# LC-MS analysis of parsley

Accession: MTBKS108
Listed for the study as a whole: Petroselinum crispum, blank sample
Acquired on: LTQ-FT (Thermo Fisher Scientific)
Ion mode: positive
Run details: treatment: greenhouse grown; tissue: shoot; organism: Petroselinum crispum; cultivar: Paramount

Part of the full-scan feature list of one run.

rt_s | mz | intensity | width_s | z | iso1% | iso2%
2611 | 616.2604 | 6.9e4 | 14 | 1 | 28 | -
2611 | 539.3430 | 4.5e4 | 58 | 1 | 31 | -
2611 | 650.0306 | 3.6e4 | 16 | - | - | -
2611 | 444.2805 | 3.1e4 | 17 | - | - | -
2611 | 321.0791 | 3.1e4 | 8 | - | - | -
2612 | 638.2296 | 7.9e4 | 14 | 1 | 25 | -
2612 | 547.3331 | 5.4e4 | 15 | 1 | 31 | -
2612 | 450.1972 | 4.2e4 | 22 | 1 | 22 | -
2612 | 525.2341 | 3.8e4 | 15 | 1 | 33 | -
2612 | 581.6060 | 3.4e4 | 16 | - | - | -
2614 | 841.3515 | 1.2e5 | 14 | 1 | 50 | 12
2614 | 307.1024 | 9.9e4 | 14 | 1 | 16 | -
2614 | 540.2444 | 6.5e4 | 17 | 1 | 23 | -
2614 | 546.3125 | 5.4e4 | 16 | 1 | 26 | -
2614 | 526.2099 | 4.8e4 | 12 | - | - | -
2614 | 641.1720 | 4.4e4 | 17 | 1 | 33 | -
2614 | 613.9039 | 3.5e4 | 26 | - | - | -
2614 | 580.3364 | 3.3e4 | 15 | - | - | -
2614 | 480.4537 | 3.3e4 | 21 | - | - | -
2614 | 421.2044 | 3.1e4 | 17 | - | - | -
2616 | 374.1269 | 3.5e4 | 21 | - | - | -
2616 | 560.3218 | 3.2e4 | 231 | - | - | -
2616 | 480.4456 | 2.9e4 | 19 | - | - | -
2616 | 1381.2120 | 2.8e4 | 23 | - | - | -
2618 | 578.3571 | 4.2e4 | 12 | 1 | 27 | -
2618 | 425.0927 | 3.6e4 | 54 | - | - | -
2618 | 859.4171 | 2.9e4 | 28 | 1 | 32 | -
2618 | 595.1666 | 2.7e4 | 15 | - | - | -
2619 | 571.2552 | 1.3e5 | 12 | 1 | 23 | 9
2619 | 515.2887 | 7.4e4 | 12 | 1 | 22 | -
2619 | 478.2756 | 4.6e4 | 12 | 2 | 68 | -
2619 | 555.2813 | 3.4e4 | 14 | - | - | -
2619 | 433.1706 | 3.3e4 | 21 | 1 | 25 | -
2619 | 321.0792 | 3.1e4 | 12 | - | - | -
2621 | 622.3650 | 1.2e5 | 15 | 1 | 25 | -
2621 | 649.9870 | 4.1e4 | 23 | - | - | -
2621 | 613.8765 | 3.5e4 | 14 | - | - | -
2621 | 736.6469 | 3.1e4 | 21 | - | - | -
2623 | 537.3273 | 4.0e4 | 37 | 1 | 37 | -
2623 | 1381.1848 | 2.8e4 | 25 | - | - | -
2624 | 639.1561 | 1.0e5 | 18 | 1 | 29 | -
2624 | 649.9745 | 4.2e4 | 8 | - | - | -
2624 | 581.5598 | 4.1e4 | 12 | - | - | -
2624 | 480.4228 | 3.1e4 | 19 | - | - | -
2626 | 436.2179 | 3.0e4 | 21 | 1 | 27 | -
2628 | 736.6701 | 2.8e4 | 11 | - | - | -
2629 | 370.1861 | 8.4e4 | 14 | 1 | 15 | -
2629 | 473.2019 | 4.5e4 | 16 | 1 | 21 | -
2629 | 581.5712 | 4.5e4 | 18 | - | - | -
2629 | 526.1865 | 4.2e4 | 18 | - | - | -
2629 | 474.3274 | 3.9e4 | 14 | 1 | 21 | -
2629 | 506.2995 | 3.8e4 | 14 | - | - | -
2631 | 549.1456 | 2.9e4 | 20 | - | - | -
2631 | 540.3018 | 2.8e4 | 13 | - | - | -
2633 | 322.1649 | 1.1e5 | 20 | 1 | 16 | -
2633 | 482.2598 | 4.3e4 | 22 | 1 | 18 | -
2635 | 492.2077 | 9.4e4 | 14 | 1 | 18 | -
2635 | 475.2175 | 5.8e4 | 19 | 1 | 21 | -
2635 | 348.2018 | 4.1e4 | 14 | 1 | 28 | -
2637 | 501.2332 | 4.7e4 | 15 | - | - | -
2637 | 720.2500 | 3.7e4 | 12 | - | - | -
2637 | 433.1130 | 3.0e4 | 15 | 1 | 25 | -
2639 | 592.2238 | 5.6e4 | 13 | 1 | 29 | -
2641 | 586.2495 | 4.4e4 | 14 | 1 | 32 | -
2641 | 503.2384 | 3.1e4 | 15 | 1 | 30 | -
2643 | 638.2293 | 1.1e5 | 17 | 1 | 31 | -
2645 | 345.0824 | 3.0e4 | 9 | - | - | -
2645 | 526.2092 | 2.7e4 | 6 | - | - | -
2647 | 399.1650 | 3.9e4 | 17 | 1 | 27 | -
2647 | 685.4009 | 3.2e4 | 18 | - | - | -
2649 | 538.2285 | 5.4e4 | 15 | 1 | 25 | -
2649 | 473.1589 | 3.2e4 | 13 | - | - | -
2651 | 503.1914 | 1.2e5 | 15 | 1 | 29 | 4
2652 | 504.3017 | 6.0e4 | 13 | 1 | 23 | -
2652 | 581.5713 | 3.7e4 | 16 | - | - | -
2652 | 526.1855 | 3.6e4 | 15 | - | - | -
2652 | 696.3860 | 3.4e4 | 9 | 2 | 66 | -
2652 | 339.1075 | 3.0e4 | 18 | - | - | -
2656 | 699.2654 | 5.0e4 | 31 | - | - | -
2656 | 509.2231 | 4.4e4 | 15 | 1 | 24 | -
2656 | 650.0002 | 3.4e4 | 18 | - | - | -
2658 | 529.2678 | 1.2e5 | 15 | 1 | 19 | -
2658 | 585.2342 | 8.1e4 | 15 | 1 | 21 | 10
2658 | 526.1931 | 3.7e4 | 7 | - | - | -
2658 | 435.1287 | 3.2e4 | 15 | - | - | -
2658 | 480.4405 | 3.1e4 | 31 | - | - | -
2659 | 456.1800 | 6.4e4 | 15 | 1 | 20 | -
2659 | 362.1095 | 6.1e4 | 20 | 1 | 13 | -
2659 | 591.3590 | 3.9e4 | 15 | - | - | -
2661 | 594.3363 | 1.1e5 | 13 | 1 | 23 | -
2661 | 559.3149 | 4.6e4 | 13 | - | - | -
2663 | 615.2811 | 1.2e5 | 13 | 1 | 25 | 12
2663 | 611.1609 | 9.7e4 | 15 | 1 | 27 | -
2663 | 696.4387 | 7.0e4 | 11 | 1 | 25 | -
2663 | 666.3913 | 6.8e4 | 15 | 1 | 32 | -
2663 | 622.3828 | 4.1e4 | 11 | 1 | 21 | -
2663 | 748.2680 | 3.3e4 | 13 | 1 | 31 | -
2663 | 599.3075 | 3.2e4 | 13 | 1 | 24 | -
2665 | 423.1287 | 4.9e4 | 15 | 1 | 21 | -
2665 | 637.1404 | 2.9e4 | 16 | - | - | -
2665 | 207.1008 | 2.9e4 | 16 | - | - | -
2667 | 667.1510 | 6.3e4 | 18 | 1 | 26 | -
2667 | 207.1017 | 5.3e4 | 17 | 1 | 16 | -
2667 | 790.3501 | 4.6e4 | 13 | 1 | 48 | -
2667 | 348.2017 | 4.3e4 | 20 | 1 | 20 | -
2670 | 371.2094 | 5.3e4 | 7 | 1 | 24 | -
2670 | 1065.2732 | 2.9e4 | 16 | 1 | 65 | -
2672 | 727.2083 | 1.2e5 | 16 | 1 | 36 | 9
2672 | 526.1987 | 4.6e4 | 29 | - | - | -
2672 | 613.8966 | 3.6e4 | 40 | - | - | -
2674 | 711.2875 | 4.6e4 | 18 | 1 | 40 | -
2674 | 416.2676 | 3.7e4 | 14 | - | - | -
2674 | 354.2019 | 3.2e4 | 14 | - | - | -
2674 | 409.1653 | 3.2e4 | 9 | - | - | -
2674 | 552.5089 | 2.9e4 | 34 | - | - | -
2674 | 690.6283 | 2.8e4 | 53 | - | - | -
2676 | 465.1030 | 3.3e4 | 18 | 1 | 34 | -
2676 | 474.1907 | 2.8e4 | 14 | - | - | -
2678 | 460.2665 | 8.7e4 | 18 | 1 | 24 | -
2678 | 488.3067 | 3.9e4 | 16 | 1 | 27 | -
2678 | 550.3258 | 3.0e4 | 14 | 1 | 36 | -
2679 | 481.2048 | 1.3e5 | 16 | 1 | 21 | 9
2679 | 581.5897 | 5.3e4 | 27 | - | - | -
2679 | 611.2334 | 3.5e4 | 18 | 1 | 40 | -
2679 | 480.4450 | 3.4e4 | 33 | - | - | -
2679 | 659.1829 | 3.2e4 | 16 | - | - | -
2679 | 736.6749 | 3.1e4 | 23 | - | - | -
2679 | 1381.2112 | 3.1e4 | 48 | - | - | -
2679 | 465.2301 | 3.1e4 | 16 | - | - | -
2681 | 401.1807 | 6.6e4 | 18 | 1 | 24 | -
2681 | 697.1621 | 6.5e4 | 20 | 1 | 35 | 14
2681 | 497.1141 | 6.2e4 | 18 | - | - | -
2681 | 649.9938 | 3.7e4 | 17 | - | - | -
2681 | 635.2716 | 3.1e4 | 22 | 1 | 26 | -
2683 | 677.1930 | 6.8e4 | 16 | 1 | 35 | -
2683 | 526.1897 | 3.4e4 | 25 | - | - | -
2685 | 478.1558 | 9.4e4 | 18 | 1 | 19 | -
2685 | 738.2074 | 5.3e4 | 18 | 1 | 42 | -
2685 | 495.2779 | 3.2e4 | 15 | - | - | -
2687 | 633.2397 | 4.8e4 | 18 | - | - | -
2687 | 581.6072 | 4.6e4 | 10 | - | - | -
2687 | 526.2174 | 4.2e4 | 13 | - | - | -
2687 | 650.0297 | 3.9e4 | 13 | - | - | -
2687 | 518.3538 | 3.7e4 | 13 | 1 | 32 | -
2687 | 613.9183 | 3.5e4 | 8 | - | - | -
2687 | 480.4602 | 3.2e4 | 13 | - | - | -
2687 | 736.6974 | 2.8e4 | 13 | - | - | -
2687 | 1381.2518 | 2.8e4 | 20 | - | - | -
2691 | 482.2600 | 3.8e4 | 29 | 1 | 24 | -
2691 | 458.1959 | 3.4e4 | 13 | - | - | -
2691 | 685.1984 | 2.8e4 | 15 | - | - | -
2691 | 685.4015 | 2.8e4 | 18 | 1 | 37 | -
2692 | 465.2335 | 8.2e4 | 13 | 1 | 27 | -
2692 | 389.1808 | 4.9e4 | 13 | 1 | 27 | -
2692 | 622.1985 | 4.9e4 | 20 | 1 | 30 | -
2692 | 522.7559 | 3.9e4 | 15 | 2 | 53 | -
2692 | 940.4752 | 3.1e4 | 11 | 1 | 35 | -
2692 | 729.3185 | 2.8e4 | 15 | - | - | -
2694 | 482.2236 | 7.1e4 | 16 | 1 | 19 | -
2694 | 581.5975 | 3.8e4 | 40 | - | - | -
2694 | 526.2100 | 3.7e4 | 36 | - | - | -
2694 | 706.2563 | 3.4e4 | 16 | 1 | 46 | -
2696 | 1026.5509 | 6.4e4 | 11 | 1 | 49 | -
2696 | 699.3807 | 4.4e4 | 52 | 1 | 44 | -
2696 | 543.1715 | 3.6e4 | 14 | - | - | -
2696 | 689.2298 | 2.9e4 | 14 | - | - | -
2698 | 650.0201 | 3.2e4 | 34 | - | - | -
2699 | 537.3275 | 3.0e4 | 16 | - | - | -
2701 | 585.3305 | 1.2e5 | 13 | 1 | 27 | 5
2701 | 476.2129 | 1.0e5 | 15 | 1 | 21 | -
2701 | 573.2944 | 8.0e4 | 15 | 1 | 24 | -
2701 | 638.3600 | 6.0e4 | 13 | 1 | 28 | -
2701 | 629.2612 | 5.9e4 | 15 | 1 | 23 | -
2701 | 659.3081 | 5.1e4 | 13 | 1 | 26 | -
2703 | 526.2218 | 3.5e4 | 13 | - | - | -
2703 | 480.4654 | 2.8e4 | 21 | - | - | -
2705 | 434.2023 | 1.0e5 | 17 | 1 | 14 | -
2705 | 648.2138 | 4.8e4 | 15 | 1 | 36 | -
2705 | 511.1450 | 3.9e4 | 14 | 1 | 22 | -
2709 | 506.2234 | 9.8e4 | 18 | 1 | 21 | -
2711 | 504.2079 | 3.1e4 | 16 | 1 | 21 | -
2713 | 701.3964 | 3.6e4 | 14 | 1 | 35 | -
2713 | 409.1493 | 2.9e4 | 14 | - | - | -
2715 | 637.1403 | 5.5e4 | 19 | 1 | 41 | -
2715 | 695.2932 | 2.8e4 | 30 | 1 | 46 | -
2715 | 548.3279 | 2.8e4 | 14 | - | - | -
2717 | 520.2027 | 9.8e4 | 13 | 1 | 24 | -
2717 | 348.2018 | 7.7e4 | 17 | 1 | 15 | -
2717 | 569.1867 | 5.3e4 | 11 | 1 | 34 | -
2717 | 695.1232 | 3.7e4 | 13 | - | - | -
2717 | 389.1807 | 2.8e4 | 17 | - | - | -
2719 | 430.2648 | 5.4e4 | 15 | 1 | 16 | -
2719 | 594.3517 | 2.8e4 | 15 | - | - | -
2721 | 427.1599 | 5.7e4 | 17 | 1 | 20 | -
2721 | 444.1865 | 5.3e4 | 13 | 1 | 20 | -
2722 | 484.3120 | 3.1e4 | 11 | - | - | -
2724 | 882.3602 | 2.8e4 | 10 | - | - | -
2726 | 865.3339 | 6.8e4 | 13 | 1 | 43 | -
2726 | 649.9973 | 4.7e4 | 15 | - | - | -
2728 | 724.2304 | 9.9e4 | 18 | - | - | -
